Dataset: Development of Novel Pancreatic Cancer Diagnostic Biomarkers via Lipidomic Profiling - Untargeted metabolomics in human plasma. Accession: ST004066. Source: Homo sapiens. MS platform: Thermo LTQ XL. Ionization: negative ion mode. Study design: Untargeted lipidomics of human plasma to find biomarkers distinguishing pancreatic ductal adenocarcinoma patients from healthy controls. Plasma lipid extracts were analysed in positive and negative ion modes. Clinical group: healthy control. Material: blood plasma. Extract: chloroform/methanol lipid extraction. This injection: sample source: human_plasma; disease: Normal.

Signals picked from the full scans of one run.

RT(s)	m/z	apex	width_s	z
285	441.4	2.5e5	4	1
285	493.3	3.3e5	7	1
286	365.2	1.2e5	5	-
286	255.2	1.2e5	4	-
286	507.3	9.3e4	6	-
286	384.9	8.1e4	14	-
286	339.2	7.5e4	2	-
286	293.2	4.4e4	6	-
287	325.3	5.4e4	2	-
289	113.0	1.5e6	14	-
289	249.0	5.3e5	14	-
289	181.0	4.8e5	12	-
289	316.9	2.7e5	14	-
289	391.2	1.3e5	6	-
289	409.4	1.1e5	4	-
289	327.3	9.8e4	10	-
289	393.3	9.6e4	9	-
289	187.0	7.0e4	14	-
289	447.3	6.8e4	6	-
290	281.2	5.1e5	5	1
290	331.3	9.6e4	2	-
291	297.2	6.3e4	2	-
291	425.4	6.2e4	2	-
292	397.4	2.2e5	4	-
292	344.3	1.6e5	6	-
293	334.3	1.7e5	4	-
295	139.0	4.1e4	4	-
295	157.0	1.2e5	3	-
295	404.3	1.1e5	3	-
295	103.0	9.5e4	7	-
295	293.2	6.0e4	6	-
295	155.0	4.3e4	4	-
295	238.9	3.9e4	5	-
298	377.3	1.2e5	4	-
298	387.3	9.6e4	4	-
300	299.2	9.7e4	4	-
300	346.2	1.2e6	5	1
300	564.3	8.2e5	5	1
300	115.2	2.8e4	11	-
301	857.5	1.3e5	6	1
